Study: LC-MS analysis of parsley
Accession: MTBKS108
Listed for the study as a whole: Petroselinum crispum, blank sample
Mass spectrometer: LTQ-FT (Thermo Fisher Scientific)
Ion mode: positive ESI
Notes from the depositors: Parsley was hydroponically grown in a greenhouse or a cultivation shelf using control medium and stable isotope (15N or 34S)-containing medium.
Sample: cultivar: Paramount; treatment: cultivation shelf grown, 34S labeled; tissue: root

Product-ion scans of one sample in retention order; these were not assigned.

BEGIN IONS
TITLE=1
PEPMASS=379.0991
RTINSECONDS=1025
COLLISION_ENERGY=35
181.0579 308
204.0967 120
254.9269 92
275.0995 109
276.1848 145
282.1276 100
288.9466 434
314.1184 128
317.0386 264
325.8737 154
333.0288 248
349.2376 110
360.0553 164
361.0285 999
END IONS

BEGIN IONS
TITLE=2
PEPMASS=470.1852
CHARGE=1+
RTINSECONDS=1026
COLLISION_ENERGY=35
213.0856 251
261.9029 194
368.3268 137
381.0508 423
391.0517 231
407.2779 310
409.1351 403
425.1770 538
452.4568 250
453.1784 999
END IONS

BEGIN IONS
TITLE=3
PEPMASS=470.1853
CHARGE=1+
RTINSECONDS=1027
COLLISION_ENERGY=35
295.1119 773
309.1823 999
337.1409 913
341.0289 705
350.3026 719
426.1701 637
END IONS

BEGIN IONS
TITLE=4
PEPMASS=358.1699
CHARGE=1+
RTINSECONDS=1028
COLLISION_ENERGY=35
288.9656 102
295.2460 55
306.9963 76
324.7749 999
342.0381 314
342.9731 756
END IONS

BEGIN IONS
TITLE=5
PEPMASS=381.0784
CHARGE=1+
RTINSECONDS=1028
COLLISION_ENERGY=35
129.8740 53
201.0078 609
219.0092 520
275.0184 121
290.8541 45
318.0819 48
337.0775 273
345.1516 103
362.2198 193
363.0573 999
END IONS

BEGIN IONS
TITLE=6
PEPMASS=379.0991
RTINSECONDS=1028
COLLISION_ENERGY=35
130.0755 117
181.1123 305
188.9022 106
247.0133 97
272.9641 89
282.9429 89
288.1420 137
289.1177 339
295.0735 73
301.1327 89
305.1679 122
315.3916 81
333.3266 73
361.0602 999
END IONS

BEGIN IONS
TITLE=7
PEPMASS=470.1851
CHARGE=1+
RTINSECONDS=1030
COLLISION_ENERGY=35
218.0102 359
308.2193 454
323.1953 288
337.9903 999
351.0880 335
END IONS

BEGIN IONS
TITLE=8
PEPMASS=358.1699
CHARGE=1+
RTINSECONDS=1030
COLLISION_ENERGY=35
144.8921 51
162.9922 42
197.9809 76
276.7294 57
288.8752 80
324.7967 999
342.3362 263
342.9832 769
END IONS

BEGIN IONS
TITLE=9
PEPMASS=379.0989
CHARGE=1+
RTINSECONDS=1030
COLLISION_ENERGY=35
129.9685 51
200.8990 482
219.0248 619
251.0149 103
262.9156 58
274.9910 213
319.0706 85
335.2170 65
336.0107 58
337.0187 237
345.3527 80
362.1987 197
363.0508 999
END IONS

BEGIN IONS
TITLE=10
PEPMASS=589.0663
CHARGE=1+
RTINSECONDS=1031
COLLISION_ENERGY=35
277.0143 72
306.9755 199
336.8953 99
367.0952 257
391.0507 132
395.0945 68
396.2717 245
397.2145 256
409.0724 683
426.9791 999
457.2447 68
571.0530 71
END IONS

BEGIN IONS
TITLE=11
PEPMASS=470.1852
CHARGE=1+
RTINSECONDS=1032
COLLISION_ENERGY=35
213.1601 421
249.2134 448
295.2487 381
380.1619 313
424.3156 483
427.0089 280
452.2291 999
END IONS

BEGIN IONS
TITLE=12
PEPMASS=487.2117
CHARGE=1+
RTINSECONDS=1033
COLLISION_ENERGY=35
274.0585 179
328.0224 132
353.3695 147
357.9727 999
457.0373 392
468.9316 237
END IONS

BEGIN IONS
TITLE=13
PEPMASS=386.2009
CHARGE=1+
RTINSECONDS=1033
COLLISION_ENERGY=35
144.9004 193
177.8000 809
185.9002 288
256.8595 382
280.2101 336
295.1317 999
296.1410 359
321.0862 504
324.2093 645
339.9888 335
341.1930 502
367.8107 223
END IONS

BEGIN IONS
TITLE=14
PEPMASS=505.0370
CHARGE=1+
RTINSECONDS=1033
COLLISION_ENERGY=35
375.9958 999
END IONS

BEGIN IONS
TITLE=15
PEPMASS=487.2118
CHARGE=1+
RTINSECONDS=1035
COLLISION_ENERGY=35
261.0793 129
285.2283 180
327.8382 146
357.9845 999
469.4424 163
END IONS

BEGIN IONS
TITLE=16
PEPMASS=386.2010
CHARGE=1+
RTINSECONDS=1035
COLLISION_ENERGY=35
114.8411 245
117.8973 245
156.9889 422
178.0640 462
181.9417 273
277.9764 490
280.2293 701
294.9537 999
296.3454 299
299.8568 299
314.2448 734
321.1624 438
340.1732 432
367.9849 703
END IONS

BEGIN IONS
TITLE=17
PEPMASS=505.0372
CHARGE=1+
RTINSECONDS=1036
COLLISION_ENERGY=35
376.0463 999
END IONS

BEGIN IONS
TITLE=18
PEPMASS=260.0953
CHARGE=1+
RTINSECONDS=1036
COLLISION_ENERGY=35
130.0270 999
130.9882 799
242.1257 75
END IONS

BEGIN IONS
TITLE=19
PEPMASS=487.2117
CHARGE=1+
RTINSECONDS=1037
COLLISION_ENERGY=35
312.9893 182
357.9542 999
440.9073 162
468.6961 261
478.2333 281
END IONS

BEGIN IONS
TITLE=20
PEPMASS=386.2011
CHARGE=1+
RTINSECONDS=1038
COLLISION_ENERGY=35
144.9168 528
204.1891 252
209.0898 546
243.7816 185
250.2287 235
259.1419 591
280.0996 253
294.9192 779
323.9333 999
333.1213 162
339.8719 364
342.0131 185
368.2412 275
END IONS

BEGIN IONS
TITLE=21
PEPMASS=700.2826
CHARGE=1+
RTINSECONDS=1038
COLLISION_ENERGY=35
360.1457 999
END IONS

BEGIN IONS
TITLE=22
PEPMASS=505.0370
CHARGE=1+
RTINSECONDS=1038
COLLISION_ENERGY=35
376.0583 999
END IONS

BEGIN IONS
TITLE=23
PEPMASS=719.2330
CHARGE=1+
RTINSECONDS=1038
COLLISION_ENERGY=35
437.1770 999
539.3413 338
557.0531 340
END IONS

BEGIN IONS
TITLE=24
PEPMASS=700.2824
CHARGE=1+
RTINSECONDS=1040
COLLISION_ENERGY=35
518.4211 689
525.6525 863
530.1985 818
571.3551 999
END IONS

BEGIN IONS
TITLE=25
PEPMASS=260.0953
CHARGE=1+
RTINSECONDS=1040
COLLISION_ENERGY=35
129.9908 999
130.9830 990
242.0001 68
END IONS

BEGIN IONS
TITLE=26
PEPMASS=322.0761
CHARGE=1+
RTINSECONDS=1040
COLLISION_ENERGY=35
129.9409 999
303.0746 74
304.0854 58
END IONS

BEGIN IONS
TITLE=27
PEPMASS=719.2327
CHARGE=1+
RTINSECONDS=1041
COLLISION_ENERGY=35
700.8481 999
END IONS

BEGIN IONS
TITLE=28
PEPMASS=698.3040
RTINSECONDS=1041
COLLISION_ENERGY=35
569.1676 999
680.1415 670
END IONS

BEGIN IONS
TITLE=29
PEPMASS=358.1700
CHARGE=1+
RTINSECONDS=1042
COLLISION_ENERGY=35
114.9796 40
208.8830 108
258.9486 287
294.3451 161
295.0128 999
312.3563 44
340.6964 715
END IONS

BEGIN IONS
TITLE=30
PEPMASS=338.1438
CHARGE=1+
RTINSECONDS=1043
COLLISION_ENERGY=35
130.0175 999
163.1229 41
208.8130 76
291.9895 565
END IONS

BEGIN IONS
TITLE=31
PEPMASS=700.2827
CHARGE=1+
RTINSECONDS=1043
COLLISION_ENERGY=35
469.2090 243
530.2794 493
611.8183 319
632.6778 999
END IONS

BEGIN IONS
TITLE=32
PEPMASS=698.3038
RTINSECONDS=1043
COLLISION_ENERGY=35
489.9749 806
568.8520 999
END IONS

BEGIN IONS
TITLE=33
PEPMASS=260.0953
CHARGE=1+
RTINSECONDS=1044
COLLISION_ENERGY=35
129.9432 999
130.8911 976
END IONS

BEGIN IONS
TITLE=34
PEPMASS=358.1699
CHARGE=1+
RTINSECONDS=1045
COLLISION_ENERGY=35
208.9337 133
258.3157 139
258.9420 230
295.0620 999
339.7545 62
340.8102 708
END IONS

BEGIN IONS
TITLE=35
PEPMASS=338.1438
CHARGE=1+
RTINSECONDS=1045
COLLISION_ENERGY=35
129.9803 999
291.9344 569
END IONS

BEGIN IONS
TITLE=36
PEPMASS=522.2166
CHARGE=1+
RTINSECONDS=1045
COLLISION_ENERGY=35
165.0251 201
182.0027 999
393.0535 284
504.1066 71
END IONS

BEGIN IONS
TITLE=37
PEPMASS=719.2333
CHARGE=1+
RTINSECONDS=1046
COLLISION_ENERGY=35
590.2722 805
614.9879 999
END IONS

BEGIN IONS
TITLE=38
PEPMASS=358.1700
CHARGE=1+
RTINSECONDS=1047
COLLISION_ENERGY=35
209.0105 77
294.2928 150
295.0123 999
340.7866 743
END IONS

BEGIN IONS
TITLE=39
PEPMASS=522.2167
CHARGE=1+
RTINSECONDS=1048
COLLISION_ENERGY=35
165.0627 164
182.0667 999
393.0787 111
504.2899 43
END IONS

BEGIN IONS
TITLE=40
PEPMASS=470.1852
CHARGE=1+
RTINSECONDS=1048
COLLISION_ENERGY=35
262.1476 665
296.2156 556
338.8898 511
341.8010 723
382.6846 999
453.3280 997
453.9818 774
END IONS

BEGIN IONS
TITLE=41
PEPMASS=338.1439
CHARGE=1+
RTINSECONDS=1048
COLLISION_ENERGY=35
129.9835 999
208.8860 105
292.0486 488
320.1173 119
END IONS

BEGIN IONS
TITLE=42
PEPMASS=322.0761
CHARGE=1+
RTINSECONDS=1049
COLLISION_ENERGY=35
129.9583 999
303.1105 50
304.1019 91
END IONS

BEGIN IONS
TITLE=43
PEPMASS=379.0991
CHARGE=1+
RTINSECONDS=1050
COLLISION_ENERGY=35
129.1289 251
130.0538 253
181.1351 252
247.0622 667
266.7393 86
272.1839 121
287.9823 180
289.3288 145
305.2507 288
314.2680 395
319.3809 216
348.0525 121
360.1958 265
361.1231 999
END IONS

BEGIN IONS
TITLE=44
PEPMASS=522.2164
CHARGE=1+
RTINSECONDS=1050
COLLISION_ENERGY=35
165.0284 114
182.0610 999
END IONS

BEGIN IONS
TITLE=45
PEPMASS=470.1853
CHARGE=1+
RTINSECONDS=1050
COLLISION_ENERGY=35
218.7952 138
290.2250 107
311.0746 142
322.9131 117
339.1288 117
348.8856 96
357.2525 117
436.3001 201
452.2922 96
453.2606 999
END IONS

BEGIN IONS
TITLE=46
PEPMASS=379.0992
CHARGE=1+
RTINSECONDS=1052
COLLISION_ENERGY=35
130.0143 78
181.0344 232
247.2719 373
249.9474 267
304.3157 201
308.2625 183
314.2664 89
316.2938 278
331.1995 259
334.1016 97
336.0868 98
343.2168 106
360.0632 144
361.0842 999
END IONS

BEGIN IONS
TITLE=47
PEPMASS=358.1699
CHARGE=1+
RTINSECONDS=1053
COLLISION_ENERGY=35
126.9681 62
179.9749 67
197.8948 66
276.8109 119
289.1356 131
294.1017 149
299.9313 183
306.7810 125
314.2057 100
324.2234 142
324.8441 999
341.9600 308
342.9369 873
END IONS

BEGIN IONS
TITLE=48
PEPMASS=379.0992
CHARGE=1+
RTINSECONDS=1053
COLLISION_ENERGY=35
200.9886 832
218.9902 720
243.1137 56
247.9347 48
251.0867 45
305.0733 81
316.0060 156
318.8335 108
334.0057 56
335.1635 132
337.0171 200
340.2477 124
345.0719 63
363.0013 999
END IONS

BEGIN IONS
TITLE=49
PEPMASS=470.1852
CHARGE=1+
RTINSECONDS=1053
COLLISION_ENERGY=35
245.0814 411
275.0344 590
291.3213 411
338.9249 456
379.4520 682
453.0135 999
END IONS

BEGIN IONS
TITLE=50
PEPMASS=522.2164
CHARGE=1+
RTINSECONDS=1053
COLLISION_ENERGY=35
165.0229 150
182.0848 999
183.0384 61
394.4246 58
395.1390 732
END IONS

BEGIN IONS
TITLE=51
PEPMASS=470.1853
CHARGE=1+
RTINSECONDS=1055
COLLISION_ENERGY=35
262.0727 999
337.8203 801
425.1726 734
END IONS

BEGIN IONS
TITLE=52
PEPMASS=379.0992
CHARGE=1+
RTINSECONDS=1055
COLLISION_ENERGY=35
129.1429 83
181.0733 182
195.1995 91
247.2132 189
262.1523 121
283.0854 76
288.8853 181
316.2915 130
320.9561 91
341.8095 107
343.2843 91
360.3413 154
361.1969 999
362.3950 98
END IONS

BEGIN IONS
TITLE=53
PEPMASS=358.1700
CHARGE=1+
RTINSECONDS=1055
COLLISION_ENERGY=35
145.0615 44
180.0209 65
198.0468 61
288.8980 114
295.2031 47
297.1429 60
300.0035 61
306.7264 115
324.8193 999
341.9566 260
342.7953 944
END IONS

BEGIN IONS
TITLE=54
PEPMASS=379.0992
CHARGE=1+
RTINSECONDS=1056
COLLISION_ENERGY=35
113.1032 61
200.9793 999
219.0223 666
234.0089 61
252.0208 76
260.0905 72
273.3366 67
316.1956 107
319.1462 148
322.8114 87
334.9863 219
345.0783 123
358.2094 102
363.1501 909
END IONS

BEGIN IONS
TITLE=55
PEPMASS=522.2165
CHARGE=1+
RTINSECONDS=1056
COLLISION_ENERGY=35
164.9802 151
182.0661 999
395.0466 599
END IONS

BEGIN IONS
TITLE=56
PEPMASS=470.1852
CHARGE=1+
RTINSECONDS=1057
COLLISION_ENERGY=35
223.0478 476
292.2096 254
338.0193 999
339.9476 425
END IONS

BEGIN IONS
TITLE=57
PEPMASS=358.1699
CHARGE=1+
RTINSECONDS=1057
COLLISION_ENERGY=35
179.8391 58
272.0609 52
289.0489 96
294.1596 107
296.9730 58
300.0962 75
306.9641 160
313.9783 43
324.2526 157
324.9075 999
341.9841 199
342.9690 937
END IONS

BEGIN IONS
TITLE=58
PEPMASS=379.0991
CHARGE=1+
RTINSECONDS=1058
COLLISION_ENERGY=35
201.0345 867
219.0351 999
234.0705 65
251.1813 90
252.2554 105
275.1848 145
292.7239 90
316.1851 155
317.7076 50
335.3097 125
337.0707 95
362.0805 136
362.9414 688
371.2290 185
END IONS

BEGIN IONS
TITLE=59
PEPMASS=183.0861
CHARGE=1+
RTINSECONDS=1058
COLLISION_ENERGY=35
128.9376 92
137.0433 41
141.8558 85
146.9311 576
164.9274 999
166.0076 166
END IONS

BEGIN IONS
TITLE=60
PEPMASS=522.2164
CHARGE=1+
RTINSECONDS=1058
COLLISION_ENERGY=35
182.0555 999
183.1342 848
345.0562 134
390.9949 149
392.9595 80
394.1475 482
442.1356 108
505.3609 94
END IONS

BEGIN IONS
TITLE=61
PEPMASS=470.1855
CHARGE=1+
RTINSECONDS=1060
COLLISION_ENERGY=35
164.1035 169
261.8944 647
337.9198 999
340.9071 686
END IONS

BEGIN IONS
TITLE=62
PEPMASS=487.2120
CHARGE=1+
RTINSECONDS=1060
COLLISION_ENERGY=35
358.0984 582
397.2151 999
408.3728 215
422.8733 245
468.0711 395
469.4305 305
END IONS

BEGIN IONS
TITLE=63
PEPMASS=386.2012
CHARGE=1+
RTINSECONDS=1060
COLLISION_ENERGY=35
182.0828 315
222.9304 315
257.2195 261
258.8018 543
277.0718 258
294.8790 999
302.1525 258
342.1613 993
367.4226 399
369.2125 258
END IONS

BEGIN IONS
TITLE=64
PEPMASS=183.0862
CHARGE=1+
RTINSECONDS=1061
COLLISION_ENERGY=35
128.9779 104
137.0591 41
141.9243 86
146.9353 584
164.9543 999
166.0306 191
END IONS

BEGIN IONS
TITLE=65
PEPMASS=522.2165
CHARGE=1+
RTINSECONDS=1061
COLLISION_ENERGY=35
164.9716 273
165.9867 327
182.0702 999
183.0565 867
272.3204 43
291.3297 67
351.8644 44
360.8563 79
364.1119 90
376.0742 52
390.9893 137
393.4377 254
394.1196 539
504.2712 59
END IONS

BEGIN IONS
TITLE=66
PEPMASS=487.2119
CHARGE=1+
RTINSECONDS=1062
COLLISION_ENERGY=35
307.9642 299
328.0692 300
347.3267 193
357.9626 999
381.2873 192
397.4082 273
469.0893 272
END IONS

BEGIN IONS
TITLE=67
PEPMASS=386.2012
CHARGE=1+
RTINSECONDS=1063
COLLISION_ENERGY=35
182.0117 149
241.0811 193
258.9208 519
280.0480 163
289.7545 368
295.1147 999
321.2054 149
325.1284 280
326.2551 105
341.2088 120
344.7674 428
350.1544 311
369.2399 195
END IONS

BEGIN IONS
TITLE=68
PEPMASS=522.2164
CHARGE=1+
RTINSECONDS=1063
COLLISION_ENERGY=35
165.0275 85
182.0240 999
183.0665 467
353.2410 88
363.8996 64
391.1498 69
394.0297 320
END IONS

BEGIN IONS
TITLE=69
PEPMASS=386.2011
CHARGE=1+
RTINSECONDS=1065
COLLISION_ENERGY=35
115.0729 223
182.1082 978
259.2162 203
294.9919 999
299.9936 457
313.0702 134
323.9276 242
339.8600 241
341.0953 895
350.1505 306
357.3693 198
367.3037 176
368.0599 657
END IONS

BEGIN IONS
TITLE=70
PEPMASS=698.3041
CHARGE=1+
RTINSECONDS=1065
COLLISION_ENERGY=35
530.2795 999
627.1835 377
END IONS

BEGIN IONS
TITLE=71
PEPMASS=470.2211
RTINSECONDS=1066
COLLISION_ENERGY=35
261.7776 797
266.2417 338
278.7773 502
338.1241 999
372.1724 799
452.4498 379
END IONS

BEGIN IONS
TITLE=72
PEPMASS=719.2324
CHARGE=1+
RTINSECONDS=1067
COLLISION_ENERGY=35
394.9893 999
527.3348 823
539.1646 823
557.1595 734
END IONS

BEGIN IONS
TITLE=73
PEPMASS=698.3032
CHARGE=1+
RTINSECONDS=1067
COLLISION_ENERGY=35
536.4150 729
566.0079 999
END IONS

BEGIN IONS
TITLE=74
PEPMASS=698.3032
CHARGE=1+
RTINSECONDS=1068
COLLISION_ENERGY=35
360.2452 786
529.8605 999
608.6159 461
END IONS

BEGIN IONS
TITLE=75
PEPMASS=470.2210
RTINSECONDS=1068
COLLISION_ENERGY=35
261.9471 151
272.0947 151
295.0049 138
337.7922 999
341.3556 181
380.0453 92
425.3847 195
426.4245 332
END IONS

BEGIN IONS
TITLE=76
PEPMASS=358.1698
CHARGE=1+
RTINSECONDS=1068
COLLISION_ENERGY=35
105.9229 62
153.8789 42
184.9446 62
259.1838 146
260.1756 46
294.0700 103
295.1414 201
296.1620 232
298.9713 73
313.0843 999
322.3422 84
342.0810 119
END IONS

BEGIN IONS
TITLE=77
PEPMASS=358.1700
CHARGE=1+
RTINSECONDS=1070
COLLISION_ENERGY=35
208.8237 94
294.3388 131
295.0042 999
340.2570 152
340.9169 585
END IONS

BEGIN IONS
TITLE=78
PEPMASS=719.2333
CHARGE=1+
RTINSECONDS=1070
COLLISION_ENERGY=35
219.1967 627
449.0317 689
589.0853 999
590.1328 748
614.9561 934
700.6231 627
END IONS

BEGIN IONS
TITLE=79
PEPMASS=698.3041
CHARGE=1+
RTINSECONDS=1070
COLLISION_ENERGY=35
306.9644 256
608.3478 999
661.7648 466
END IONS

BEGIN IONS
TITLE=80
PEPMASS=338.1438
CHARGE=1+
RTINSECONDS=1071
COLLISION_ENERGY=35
129.9014 999
208.7939 58
291.9418 639
293.9190 46
END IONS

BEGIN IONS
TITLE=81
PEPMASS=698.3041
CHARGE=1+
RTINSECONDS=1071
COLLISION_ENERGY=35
530.0740 999
537.4555 645
END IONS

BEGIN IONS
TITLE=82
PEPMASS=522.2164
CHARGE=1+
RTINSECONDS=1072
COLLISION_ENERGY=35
165.0350 172
181.9799 999
END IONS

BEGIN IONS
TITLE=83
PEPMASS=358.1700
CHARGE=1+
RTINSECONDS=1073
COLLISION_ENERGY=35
114.9032 52
208.9707 70
258.8257 251
294.9188 999
339.9576 129
340.7321 592
END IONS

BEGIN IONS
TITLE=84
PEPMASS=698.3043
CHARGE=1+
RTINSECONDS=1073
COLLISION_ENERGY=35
569.0612 933
624.5980 999
END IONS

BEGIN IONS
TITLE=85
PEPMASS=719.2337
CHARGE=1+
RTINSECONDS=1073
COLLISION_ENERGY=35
395.0401 978
527.1505 999
571.0920 618
589.1010 984
590.2767 617
END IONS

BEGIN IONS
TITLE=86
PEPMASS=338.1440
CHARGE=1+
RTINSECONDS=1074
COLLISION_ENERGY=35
129.9966 999
162.8980 81
208.8854 111
291.9543 607
293.8832 47
319.8067 97
END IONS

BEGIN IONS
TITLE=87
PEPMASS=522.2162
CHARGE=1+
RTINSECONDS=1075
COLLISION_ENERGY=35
164.9865 158
181.9570 999
END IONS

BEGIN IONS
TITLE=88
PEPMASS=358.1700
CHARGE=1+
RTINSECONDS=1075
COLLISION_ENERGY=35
114.8367 49
208.8137 118
258.2481 150
258.8831 261
294.3625 236
295.0504 999
340.7965 682
END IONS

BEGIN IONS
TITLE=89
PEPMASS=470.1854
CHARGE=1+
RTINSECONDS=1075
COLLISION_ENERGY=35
175.1809 803
317.2155 995
409.5477 898
453.1732 999
END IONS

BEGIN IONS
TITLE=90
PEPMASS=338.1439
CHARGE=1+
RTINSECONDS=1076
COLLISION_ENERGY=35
129.9699 999
201.9758 42
209.0755 63
292.0446 576
321.2255 44
END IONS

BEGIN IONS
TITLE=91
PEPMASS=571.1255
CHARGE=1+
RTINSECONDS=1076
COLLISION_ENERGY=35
377.1519 43
379.2202 410
395.1589 840
397.0653 287
467.2875 46
535.2307 188
553.0632 999
END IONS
